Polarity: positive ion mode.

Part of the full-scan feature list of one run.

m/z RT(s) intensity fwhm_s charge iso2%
439.391 931 6.0e0 7 - -
195.134 931 5.1e0 13 - -
205.099 931 3.0e0 10 - -
716.223 933 1.1e1 10 - -
112.526 933 1.0e1 12 - -
174.970 933 8.1e0 11 - -
350.277 933 7.1e0 9 - -
279.180 933 6.1e0 6 - -
747.593 933 6.1e0 13 - -
124.094 933 6.1e0 28 - -
106.915 934 1.2e1 19 - -
664.563 934 7.1e0 8 - -
286.919 934 5.2e0 9 - -
702.570 935 1.8e1 13 - -
172.994 935 1.2e1 7 - -
282.237 935 9.1e0 7 - -
270.293 935 8.1e0 6 - -
687.241 935 6.1e0 8 - -
401.315 936 8.1e0 7 - -
108.913 937 1.4e1 17 - -
201.985 937 7.4e0 6 - -
170.104 938 1.7e1 14 - -
282.294 938 1.7e1 9 - -
153.134 938 9.6e0 15 - -
363.334 938 4.1e0 9 - -
136.029 939 1.0e1 7 - -
108.522 939 9.1e0 4 - -
391.305 940 2.0e1 4 - -
141.004 940 1.9e1 17 - -
427.402 940 1.6e1 7 - -
615.534 940 1.1e1 6 - -
528.424 940 7.1e0 6 - -
113.021 940 6.3e0 7 - -
669.321 940 6.1e0 7 - -
658.543 941 1.8e1 6 - -
452.403 941 1.3e1 11 - -
102.511 941 9.7e0 15 - -
498.422 941 9.5e0 10 - -
156.992 941 8.1e0 7 - -
187.134 941 6.1e0 10 - -
114.966 941 6.1e0 13 - -
604.687 941 3.0e0 10 - -
186.983 942 1.4e1 10 - -
170.989 942 6.1e0 5 - -
407.357 943 1.0e1 6 - -
313.245 943 7.8e0 6 - -
119.963 943 7.1e0 14 - -
512.437 943 6.1e0 8 - -
429.437 944 1.1e1 6 - -
386.392 944 5.1e0 8 - -
103.091 945 8.4e0 7 - -
483.860 945 5.1e0 7 - -
105.962 947 6.8e0 12 - -
658.535 948 1.7e1 6 - -
101.972 948 1.7e1 15 - -
171.157 948 1.1e1 17 - -
440.367 948 1.1e1 9 - -
527.452 948 1.0e1 7 - -
183.973 948 7.1e0 12 - -
195.123 948 6.1e0 5 - -
283.286 949 7.1e0 8 - -
279.166 949 4.1e0 9 - -
396.349 950 1.3e1 11 - -
496.453 950 6.1e0 10 - -
444.431 950 4.1e0 11 - -
397.233 951 1.8e1 6 - -
377.346 951 6.9e0 7 - -
135.978 951 5.1e0 9 - -
405.940 952 1.0e1 9 - -
199.187 952 7.1e0 8 - -
101.511 953 1.8e1 14 - -
702.578 953 1.7e1 9 - -
142.998 953 1.1e1 7 - -
113.017 953 5.1e0 9 - -
610.211 954 1.2e1 19 - -
335.299 955 1.3e1 9 - -
149.028 955 1.2e1 9 - -
120.062 955 6.1e0 6 - -
297.250 955 5.1e0 12 - -
440.373 956 1.8e1 7 - -
482.421 956 1.7e1 17 - -
141.966 956 1.5e1 3 - -
101.515 956 1.4e1 11 - -
538.185 957 1.3e1 7 - -
927.284 957 1.1e1 8 - -
224.002 957 7.1e0 10 - -
429.422 957 3.7e0 12 - -
396.349 958 1.1e1 15 - -
424.375 958 1.0e1 12 - -
170.107 959 1.9e1 10 - -
658.535 959 1.6e1 10 - -
614.502 959 1.6e1 5 - -
291.273 959 8.1e0 11 - -
596.638 959 6.7e0 6 - -
199.194 959 6.1e0 8 - -
575.442 960 8.1e0 10 - -
112.097 960 6.5e0 8 - -
455.385 960 2.1e0 7 - -
352.334 961 1.3e1 7 - -
179.074 961 5.1e0 6 - -
340.360 961 4.1e0 9 - -
642.521 961 3.0e0 6 - -
141.004 962 1.9e1 5 - -
139.997 962 1.3e1 6 - -
453.818 962 3.0e0 6 - -
116.967 963 5.1e0 7 - -
229.204 964 6.1e0 9 - -
179.074 964 5.1e0 6 - -
102.014 964 3.0e0 8 - -
117.967 965 1.0e1 9 - -
716.217 965 9.1e0 8 - -
228.212 966 1.6e1 31 - -
410.931 966 7.1e0 9 - -
174.137 966 3.0e0 8 - -
236.180 967 1.3e1 12 - -
145.965 967 1.2e1 8 - -
102.133 967 1.2e1 10 - -
100.079 967 8.1e0 9 - -
105.959 967 7.1e0 9 - -
424.386 967 4.1e0 7 - -
136.032 968 1.1e1 21 - -
438.394 968 9.1e0 7 - -
687.202 968 7.1e0 10 - -
111.525 968 6.1e0 8 - -
118.045 968 3.2e0 6 - -
125.097 968 3.0e0 9 - -
790.658 968 2.0e0 9 - -
149.034 969 1.4e1 4 - -
187.138 969 8.1e0 4 - -
282.293 970 1.8e1 7 - -
394.366 970 8.1e0 10 - -
483.870 970 3.0e0 6 - -
356.412 970 2.0e0 7 - -
146.992 971 7.2e0 16 - -
103.097 971 6.1e0 9 - -
120.060 971 5.1e0 9 - -
111.027 972 1.9e1 5 - -
100.016 972 1.2e1 4 - -
281.262 972 8.1e0 4 - -
483.432 972 7.1e0 6 - -
224.005 972 3.7e0 16 - -
536.197 973 1.6e1 17 - -
385.376 973 7.0e0 12 - -
660.507 973 3.0e0 9 - -
459.360 973 3.0e0 4 - -
686.238 974 9.1e0 9 - -
611.215 974 7.1e0 11 - -
117.961 974 6.6e0 4 - -
319.306 974 6.1e0 6 - -
146.081 974 2.0e0 4 - -
339.358 975 1.7e1 6 - -
349.297 975 6.1e0 8 - -
482.846 975 3.0e0 7 - -
190.975 976 3.0e0 12 - -
512.433 977 5.1e0 7 - -
112.021 978 1.4e1 18 - -
610.207 978 9.1e0 11 - -
145.961 978 8.1e0 17 - -
186.996 978 6.1e0 9 - -
371.122 978 6.1e0 7 - -
100.019 979 1.2e1 16 - -
438.400 979 1.2e1 6 - -
142.104 979 1.2e1 22 - -
527.465 979 6.1e0 9 - -
167.124 979 2.0e0 9 - -
102.133 980 1.2e1 5 - -
482.430 980 8.1e0 8 - -
328.288 980 3.0e0 7 - -
190.975 980 3.0e0 12 - -
171.158 981 1.5e1 39 - -
102.136 986 1.1e1 9 - -
139.994 986 9.1e0 7 - -
108.086 988 3.0e0 6 - -
100.015 989 8.1e0 11 - -
158.160 989 5.1e0 10 - -
106.914 990 1.3e1 13 - -
536.176 990 1.2e1 5 - -
146.990 992 8.7e0 5 - -
108.914 993 1.3e1 45 - -
106.909 993 1.1e1 7 - -
112.024 994 4.1e0 6 - -
410.377 995 3.0e0 9 - -
103.089 997 5.1e0 17 - -
103.963 998 1.6e1 44 - -
102.132 1001 1.6e1 25 - -
130.169 1001 3.0e0 7 - -
106.912 1002 1.0e1 8 - -
171.155 1003 7.1e0 5 - -
279.179 1004 6.1e0 9 - -
106.916 1006 8.4e0 17 - -
187.139 1006 4.1e0 8 - -
124.097 1006 4.1e0 5 - -
482.438 1006 3.0e0 9 - -
188.975 1008 3.0e0 10 - -
614.492 1008 2.0e0 9 - -
120.065 1009 3.0e0 7 - -
136.031 1011 3.0e0 10 - -
114.095 1012 2.0e0 5 - -
613.207 1015 1.6e1 8 - -
199.186 1018 3.0e0 7 - -
391.297 1019 1.3e1 8 - -
124.094 1020 4.1e0 10 - -
580.212 1022 4.1e0 7 - -
108.913 1023 9.1e0 7 - -
108.088 1023 3.0e0 9 - -
102.134 1025 1.9e1 11 - -
226.191 1025 1.8e1 6 - -
171.158 1025 1.1e1 7 - -
103.965 1026 1.5e1 15 - -
105.960 1026 8.1e0 11 - -
116.113 1027 4.1e0 12 - -
111.024 1028 5.1e0 5 - -
188.967 1028 3.0e0 12 - -
101.026 1028 2.0e0 9 - -
124.094 1032 5.1e0 11 - -
146.989 1033 1.2e1 9 - -
108.911 1033 1.1e1 11 - -
537.204 1033 4.1e0 10 - -
188.967 1033 3.0e0 12 - -
102.131 1035 1.3e1 7 - -
234.978 1036 7.5e0 8 - -
142.106 1036 7.1e0 13 - -
115.971 1039 3.0e0 9 - -
170.101 1041 6.1e0 12 - -
113.074 1042 2.0e0 7 - -
108.916 1043 1.1e1 18 - -
103.094 1043 5.1e0 5 - -
136.028 1043 4.1e0 12 - -
121.975 1043 2.0e0 7 - -
103.962 1044 1.6e1 11 - -
105.960 1044 7.1e0 19 - -
101.038 1044 3.0e0 7 - -
171.157 1046 9.1e0 12 - -
111.022 1047 2.0e0 6 - -
106.911 1049 1.0e1 14 - -
103.099 1050 8.1e0 7 - -
108.914 1052 6.1e0 6 - -
536.195 1054 9.1e0 7 - -
116.117 1055 7.2e0 8 - -
103.961 1056 1.2e1 3 - -
103.101 1058 1.0e1 5 - -
484.403 1058 4.1e0 10 - -
684.231 1061 1.8e1 10 - -
124.098 1061 8.1e0 7 - -
120.068 1061 5.6e0 6 - -
229.159 1062 7.9e0 9 - -
604.889 1063 4.8e0 9 - -
357.276 1064 1.6e1 6 - -
429.332 1064 5.7e0 5 - -
158.160 1065 5.1e0 4 - -
766.786 1066 5.1e0 5 - -
440.375 1066 4.1e0 6 - -
734.855 1067 8.1e0 5 - -
122.971 1072 1.2e1 8 - -
426.807 1073 1.6e1 8 - -
447.808 1076 1.8e1 9 - -
488.729 1077 1.4e1 7 - -
368.813 1078 1.5e1 5 - -
236.957 1078 1.3e1 6 - -
479.718 1080 1.8e1 9 - -
515.696 1080 1.8e1 5 - -
668.608 1080 1.8e1 9 - -
678.587 1080 1.3e1 5 - -
790.522 1080 1.2e1 6 - -
716.609 1080 1.2e1 6 - -
520.690 1080 1.1e1 14 - -
641.632 1081 1.8e1 7 - -
285.913 1081 1.7e1 8 - -
538.715 1081 1.4e1 7 - -
274.878 1082 1.8e1 10 - -
661.606 1082 1.5e1 9 - -
743.567 1083 1.7e1 6 - -
674.584 1083 1.5e1 11 - -
405.764 1084 2.0e1 8 - -
594.650 1084 1.9e1 13 - -
662.598 1084 1.8e1 8 - -
160.977 1084 1.4e1 13 - -
827.456 1084 1.4e1 8 - -
736.594 1084 1.1e1 12 - -
236.952 1086 1.2e1 9 - -
728.550 1087 1.3e1 6 - -
771.514 1087 1.0e1 8 - -
100.965 1088 1.5e1 6 - -
204.976 1088 1.3e1 14 - -
591.696 1088 1.1e1 10 - -
399.771 1089 1.8e1 9 - -
547.672 1089 1.6e1 6 - -
664.592 1089 1.4e1 7 - -
523.706 1089 1.4e1 8 - -
377.858 1090 1.5e1 6 - -
331.844 1090 1.3e1 9 - -
721.558 1090 1.1e1 7 - -
126.974 1091 1.9e1 16 - -
401.774 1091 1.9e1 11 - -
516.702 1091 1.0e1 7 - -
407.769 1092 1.5e1 14 - -
383.855 1092 1.5e1 6 - -
330.863 1093 1.6e1 11 - -
638.652 1093 9.0e0 9 - -
640.646 1095 9.1e0 7 - -
341.825 1095 8.1e0 8 - -
133.983 1096 1.7e1 13 - -
263.837 1096 1.1e1 18 - -
542.678 1097 1.6e1 6 - -
659.582 1098 6.1e0 4 - -
441.776 1099 1.7e1 5 - -
125.970 1100 1.7e1 14 - -
514.688 1101 1.0e1 7 - -
328.865 1102 1.0e1 9 - -
103.968 1102 7.1e0 8 - -
434.766 1103 9.1e0 8 - -
195.928 1103 6.1e0 8 - -
404.761 1104 1.4e1 9 - -
436.788 1105 9.3e0 9 - -
524.703 1105 7.1e0 6 - -
108.967 1106 1.6e1 11 - -
547.655 1106 1.0e1 9 - -
155.982 1106 9.1e0 9 - -
296.884 1106 8.1e0 10 - -
156.976 1107 1.5e1 19 - -
119.968 1108 6.1e0 5 - -
447.795 1109 9.7e0 10 - -
308.897 1109 9.1e0 10 - -
646.617 1109 4.1e0 6 - -
550.686 1110 9.1e0 7 - -
256.871 1111 1.0e1 9 - -
671.607 1111 4.1e0 9 - -
246.878 1111 4.1e0 6 - -
125.974 1113 1.9e1 15 - -
112.962 1113 1.1e1 13 - -
118.948 1113 5.1e0 7 - -
332.874 1114 1.9e1 10 - -
135.951 1114 1.0e1 16 - -
188.986 1114 6.8e0 7 - -
195.921 1115 1.3e1 16 - -
187.966 1115 1.1e1 7 - -
116.959 1115 1.1e1 22 - -
138.982 1116 1.1e1 4 - -
301.870 1118 1.8e1 12 - -
382.866 1118 1.3e1 13 - -
263.881 1118 1.2e1 8 - -
439.759 1118 1.1e1 4 - -
519.712 1118 4.1e0 8 - -
110.983 1119 1.2e1 8 - -
155.012 1119 8.1e0 11 - -
639.680 1119 6.1e0 11 - -
185.999 1120 1.0e1 8 - -
380.864 1121 1.5e1 10 - -
383.857 1121 1.4e1 10 - -
446.757 1121 6.1e0 8 - -
144.969 1122 1.3e1 10 - -
155.983 1122 9.9e0 11 - -
128.036 1122 6.1e0 12 - -
100.970 1123 1.0e1 3 - -
343.830 1123 1.0e1 11 - -
378.862 1124 7.1e0 8 - -
288.836 1125 9.1e0 8 - -
446.757 1125 6.1e0 8 - -
439.781 1125 5.1e0 8 - -
492.781 1125 4.2e0 8 - -
376.854 1126 7.1e0 11 - -
153.971 1126 4.1e0 12 - -
117.965 1127 1.2e1 13 - -
265.880 1127 1.1e1 6 - -
156.983 1129 1.1e1 9 - -
385.869 1129 7.3e0 9 - -
112.964 1130 1.6e1 5 - -
113.947 1130 1.3e1 8 - -
163.949 1130 1.1e1 17 - -
105.966 1131 3.0e0 12 - -
381.853 1132 1.3e1 9 - -
236.958 1132 6.1e0 10 - -
185.995 1133 1.4e1 28 - -
109.978 1133 6.1e0 6 - -
445.784 1134 8.4e0 9 - -
179.002 1134 7.1e0 8 - -
100.963 1136 1.8e1 7 - -
407.763 1136 1.4e1 9 - -
408.782 1137 8.1e0 11 - -
263.848 1137 7.1e0 6 - -
116.955 1138 1.1e1 10 - -
337.827 1138 4.1e0 9 - -
163.953 1139 1.6e1 6 - -
299.095 1139 7.2e0 9 - -
546.696 1139 6.1e0 9 - -
195.921 1140 1.6e1 9 - -
128.039 1140 7.1e0 9 - -
149.961 1140 5.1e0 6 - -
100.940 1140 3.0e0 8 - -
127.974 1140 3.0e0 9 - -
137.973 1141 1.7e1 18 - -
135.950 1141 1.3e1 8 - -
300.875 1141 1.2e1 10 - -
347.842 1141 7.1e0 10 - -
102.971 1141 7.1e0 7 - -
435.753 1141 6.1e0 10 - -
100.967 1142 1.4e1 12 - -
179.084 1142 8.1e0 19 - -
296.866 1142 7.1e0 10 - -
142.971 1143 1.7e1 19 - -
